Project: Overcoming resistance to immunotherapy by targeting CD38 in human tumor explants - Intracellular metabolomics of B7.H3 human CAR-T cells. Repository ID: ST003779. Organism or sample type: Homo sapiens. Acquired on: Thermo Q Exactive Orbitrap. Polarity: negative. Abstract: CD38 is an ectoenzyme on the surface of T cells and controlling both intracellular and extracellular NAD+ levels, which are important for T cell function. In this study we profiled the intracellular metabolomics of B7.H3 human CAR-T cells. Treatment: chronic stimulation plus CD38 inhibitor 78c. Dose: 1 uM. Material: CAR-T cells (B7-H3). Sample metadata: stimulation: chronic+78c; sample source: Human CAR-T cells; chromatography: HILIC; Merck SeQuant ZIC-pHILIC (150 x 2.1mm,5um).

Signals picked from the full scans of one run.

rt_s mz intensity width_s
132 90.009 4.8e5 9
132 111.020 4.6e5 5
132 117.020 4.4e5 5
132 172.051 4.0e5 7
132 318.072 4.0e5 7
132 127.051 3.9e5 9
132 113.035 3.8e5 13
132 203.057 3.8e5 7
132 190.062 3.7e5 9
132 192.077 3.6e5 9
132 279.099 3.6e5 5
132 197.082 3.5e5 7
132 268.094 3.4e5 9
132 231.088 3.3e5 10
132 187.097 3.3e5 8
132 276.099 3.1e5 6
132 347.102 3.0e5 8
132 238.073 2.9e5 5
132 526.164 2.9e5 5
132 138.030 2.9e5 9
132 235.072 2.8e5 6
132 262.083 2.7e5 7
132 331.141 2.7e5 20
132 177.041 2.6e5 9
132 227.093 2.6e5 5
132 135.031 2.6e5 12
132 339.156 2.5e5 6
132 215.056 2.4e5 10
132 235.035 2.4e5 17
132 263.067 2.4e5 13
132 317.126 2.3e5 6
132 199.097 2.3e5 14
132 261.098 2.2e5 6
132 292.094 2.1e5 15
132 181.051 2.1e5 10
132 206.046 2.1e5 8
132 261.088 2.0e5 3
132 229.072 2.0e5 12
132 82.030 2.0e5 12
132 208.062 1.9e5 6
132 241.144 1.9e5 15
132 254.080 1.8e5 5
132 257.056 1.8e5 10
132 169.087 1.6e5 27
132 272.077 1.6e5 8
133 93.009 3.4e5 21
133 185.046 3.4e5 8
133 400.867 1.6e5 16
135 154.022 4.5e5 12
135 339.083 3.6e5 29
135 561.147 3.1e5 7
136 391.081 1.6e6 10
136 135.050 5.3e5 5
136 153.029 4.3e5 12
136 153.013 1.6e5 8
137 232.924 1.0e6 6
137 207.011 4.5e5 16
137 135.048 2.3e5 8
137 96.960 2.2e5 10
137 189.041 1.7e5 14
137 96.009 1.6e5 21
138 129.055 6.1e5 23
138 199.024 5.2e5 16
139 319.056 1.8e5 20
140 135.060 5.0e5 28
142 115.003 3.6e5 21
142 239.055 3.5e5 22
142 411.016 2.4e5 29
142 313.056 1.6e5 14
143 507.099 4.3e5 21
143 497.091 3.5e5 20
143 492.108 3.3e5 24
144 419.002 3.5e5 24
145 173.083 1.6e6 6
145 201.078 1.5e6 8
145 214.073 1.5e6 5
145 144.056 1.4e6 8
145 133.040 1.4e6 5
145 149.046 1.4e6 6
145 173.046 1.3e6 5
145 267.098 1.3e6 19
145 146.036 1.2e6 6
145 178.062 1.1e6 5
145 210.078 1.1e6 6
145 225.089 1.1e6 5
145 259.033 1.1e6 24
145 158.047 1.1e6 6
145 124.051 1.0e6 5
145 174.067 1.0e6 5
145 166.062 1.0e6 6
145 167.046 1.0e6 27
145 212.093 1.0e6 8
145 185.082 9.8e5 5
145 108.020 8.8e5 6
145 217.072 8.6e5 7
145 191.057 8.6e5 7
145 123.020 8.3e5 5
145 182.046 8.0e5 16
145 139.051 8.0e5 5
145 226.073 7.9e5 7
145 190.062 7.9e5 5
145 196.062 7.8e5 5
145 183.067 7.7e5 7
145 150.030 7.5e5 7
145 176.046 7.4e5 5
145 125.035 7.3e5 8
145 203.057 7.1e5 7
145 158.072 7.1e5 7
145 200.057 7.1e5 6
145 211.073 6.8e5 7
145 152.047 6.8e5 5
145 176.082 6.5e5 5
145 158.036 6.5e5 6
145 155.036 6.5e5 8
145 199.062 6.3e5 5
145 169.051 6.3e5 9
145 253.083 6.2e5 6
145 159.031 6.2e5 5
145 111.020 6.1e5 5
145 172.051 6.1e5 5
145 117.020 5.8e5 8
145 223.073 5.8e5 7
145 173.957 5.7e5 5
145 120.020 5.7e5 5
145 162.030 5.6e5 6
145 143.035 5.5e5 14
145 185.046 5.5e5 7
145 212.057 5.4e5 5
145 152.035 5.2e5 17
145 215.093 5.1e5 7
145 147.031 5.1e5 7
145 194.056 5.0e5 5
145 122.024 4.7e5 21
145 153.066 4.6e5 5
145 215.057 4.3e5 8
145 268.094 4.1e5 5
145 229.022 4.1e5 25
145 117.046 4.1e5 7
145 111.056 4.0e5 23
145 214.109 4.0e5 6
145 110.036 4.0e5 5
145 112.040 3.8e5 20
145 170.046 3.8e5 6
145 141.067 3.7e5 3
145 153.030 3.6e5 9
145 188.046 3.6e5 8
145 113.035 3.6e5 6
145 144.020 3.6e5 5
145 155.046 3.5e5 7
145 137.071 3.4e5 7
145 265.082 3.4e5 14
145 235.073 3.4e5 5
145 211.062 3.3e5 5
145 198.040 3.2e5 16
145 108.045 3.2e5 21
145 110.024 3.1e5 5
145 140.035 2.9e5 6
145 224.057 2.7e5 5
145 119.035 2.7e5 10
145 488.992 2.5e5 7
145 199.098 2.4e5 7
145 108.033 2.3e5 5
145 295.094 2.3e5 8
145 183.041 2.3e5 21
145 177.066 2.1e5 6
145 225.077 2.1e5 7
145 126.019 2.1e5 9
145 167.082 1.9e5 7
145 275.067 1.8e5 28
145 238.108 1.7e5 6
146 118.904 1.2e6 5
146 122.036 4.3e5 10
147 135.051 7.4e5 17
147 136.053 5.3e5 9
147 336.976 3.4e5 23
149 347.017 3.4e5 22
149 254.049 3.0e5 21
150 179.011 1.7e5 9
151 149.000 1.4e6 10
151 151.040 9.7e5 10
151 160.896 5.7e5 12
151 120.901 5.3e5 12
151 113.024 3.4e5 12
151 136.016 2.4e5 9
152 118.904 1.6e6 8
152 162.894 5.7e5 12
152 195.066 3.7e5 14
152 164.891 2.2e5 9
153 317.051 1.9e5 19
155 74.990 5.4e5 10
155 92.021 5.2e5 12
158 169.014 2.7e5 14
158 93.001 2.4e5 13
159 225.040 3.3e5 14
160 239.019 6.6e5 14
161 139.007 9.0e5 6
161 143.071 1.6e5 65
161 272.882 1.6e5 69
162 83.014 4.0e5 9
164 371.059 6.4e5 15
164 197.009 3.1e5 15
165 192.066 4.8e5 22
166 181.061 1.4e6 30
166 163.051 1.1e6 25
166 154.998 9.4e5 12
166 179.046 8.6e5 63
166 204.051 7.3e5 20
166 183.077 6.4e5 15
166 259.072 4.0e5 22
166 295.093 2.6e5 22
166 338.099 2.1e5 47
167 163.062 1.6e6 5
167 131.036 1.6e6 5
167 134.036 1.3e6 5
167 175.062 1.2e6 5
167 171.067 1.2e6 5
167 133.052 9.1e5 5
167 159.067 9.1e5 5
167 150.067 8.4e5 5
167 118.041 8.4e5 5
167 157.052 8.1e5 5
167 189.078 7.9e5 5
167 124.051 7.7e5 5
167 125.035 7.6e5 5
167 120.056 7.5e5 5
167 162.067 7.5e5 5
167 147.067 7.2e5 5
167 91.030 7.0e5 5
167 166.062 6.7e5 6
167 161.046 6.4e5 5
167 202.073 6.3e5 6
167 107.025 6.3e5 5
167 108.020 6.2e5 5
167 177.078 6.2e5 6
167 130.041 6.2e5 5
167 119.025 6.2e5 5
167 149.046 6.1e5 5
167 187.062 5.9e5 5
167 82.041 5.7e5 5
167 164.046 5.5e5 8
167 186.078 5.5e5 5
167 160.051 5.5e5 5
167 111.020 5.4e5 5
167 232.924 5.2e5 5
167 216.088 5.0e5 6
167 150.030 5.0e5 6
167 173.082 4.9e5 5
167 178.062 4.8e5 5
167 110.036 4.8e5 5
167 217.035 4.8e5 16
167 173.046 4.6e5 5
167 97.040 4.5e5 5
167 201.077 4.4e5 5
167 139.051 4.4e5 5
167 113.035 4.3e5 5
167 146.036 4.2e5 5
167 198.078 4.2e5 5
167 214.073 4.1e5 5
167 138.067 4.0e5 6
167 172.062 3.7e5 5
167 184.062 3.4e5 5
167 144.056 3.4e5 8
167 114.019 3.3e5 9
167 146.072 3.2e5 6
167 225.088 3.2e5 5
167 108.056 3.0e5 9
167 96.009 2.9e5 5
167 99.020 2.9e5 47
167 200.093 2.8e5 6
167 174.067 2.8e5 5
167 120.020 2.8e5 5
167 134.072 2.8e5 11
167 203.057 2.7e5 6
167 255.099 2.6e5 9
167 135.020 2.6e5 6
167 212.093 2.5e5 9
167 190.062 2.4e5 6
167 210.078 2.3e5 5
167 301.056 2.3e5 18
167 226.072 2.3e5 9
167 241.084 2.2e5 12
167 112.004 2.2e5 5
167 158.047 2.1e5 5
167 169.061 2.1e5 18
167 102.019 2.1e5 12
167 141.067 2.0e5 5
167 253.083 1.9e5 5
167 116.025 1.9e5 5
167 242.104 1.7e5 6
167 269.077 1.7e5 23
167 188.093 1.6e5 5
168 323.088 2.0e5 26
171 211.072 1.5e6 15
171 84.009 1.0e6 21
172 193.061 1.1e6 21
173 105.019 7.6e5 12
174 128.035 1.0e6 11
174 136.040 2.7e5 23
175 101.060 1.4e6 22
175 155.046 2.7e5 22
175 223.035 2.1e5 19
177 87.008 8.4e5 9
177 241.035 2.2e5 15
178 98.024 5.5e5 14
178 238.035 4.0e5 15
178 247.045 2.6e5 15
178 194.045 2.5e5 19
178 72.009 2.3e5 9
179 116.035 1.1e6 12
179 153.067 8.9e5 30
180 225.051 7.1e5 23
180 178.050 4.0e5 19
180 293.077 2.4e5 51
180 195.029 1.6e5 21
181 223.072 3.7e5 16
181 297.025 2.6e5 12
182 172.025 3.8e5 15
184 211.024 2.0e5 16
184 199.072 1.9e5 25
184 364.078 1.7e5 22
185 132.056 1.1e6 7
185 145.052 8.9e5 7
185 148.051 6.9e5 5
185 171.067 6.7e5 7
185 121.052 6.5e5 7
185 136.051 5.9e5 5
185 163.062 5.3e5 7
185 159.067 4.4e5 7
185 175.062 4.4e5 6
185 191.046 3.8e5 33
185 130.041 3.8e5 7
185 186.040 3.6e5 16
185 187.062 3.4e5 5
185 202.073 3.3e5 6
185 162.067 3.2e5 7
185 108.020 3.1e5 5
185 166.061 3.1e5 7
185 198.078 2.9e5 11
185 173.083 2.9e5 6
185 189.078 2.8e5 7
185 186.078 2.6e5 8
185 236.067 2.5e5 22
185 177.078 2.3e5 6
185 152.046 2.3e5 7
185 146.072 1.9e5 7
185 135.067 1.8e5 11
185 183.067 1.7e5 6
185 205.072 1.7e5 9
185 228.088 1.6e5 8
186 142.051 2.2e5 16
187 195.041 1.4e6 18
187 255.050 1.6e5 20
188 139.051 6.4e5 14
188 279.062 2.9e5 21
188 288.054 1.9e5 21
189 205.035 5.6e5 25
189 181.025 2.0e5 19
189 125.900 1.6e5 13
192 320.895 2.0e5 76
193 161.045 5.8e5 19
193 123.902 4.2e5 42
193 256.046 3.6e5 32
193 176.056 2.3e5 13
193 105.936 1.9e5 25
194 214.035 7.5e5 12
194 253.046 6.4e5 33
194 165.030 5.4e5 23
194 285.024 3.3e5 14
194 110.024 3.3e5 22
194 251.067 1.8e5 17
194 249.051 1.7e5 19
194 136.999 1.7e5 50
198 199.024 6.1e5 21
198 276.931 2.7e5 112
198 131.036 2.7e5 8
199 168.066 4.2e5 14
199 170.045 2.2e5 18
199 280.902 1.6e5 81
200 223.024 8.6e5 22
200 212.056 7.0e5 16
200 154.051 2.7e5 39
200 211.061 2.3e5 14
200 180.030 1.9e5 27
201 100.985 1.2e6 311
202 185.056 3.5e5 21
203 257.030 9.4e5 15
203 237.051 6.6e5 22
203 182.045 5.7e5 53
203 226.035 4.2e5 25
203 217.028 2.8e5 16
203 260.040 2.2e5 16
203 207.041 1.9e5 29
203 170.009 1.9e5 18
205 166.998 1.6e6 14
205 217.035 5.6e5 18
205 238.072 1.7e5 16
206 135.030 8.3e5 12
206 117.019 6.3e5 15
206 89.024 6.2e5 13
206 132.056 6.1e5 5
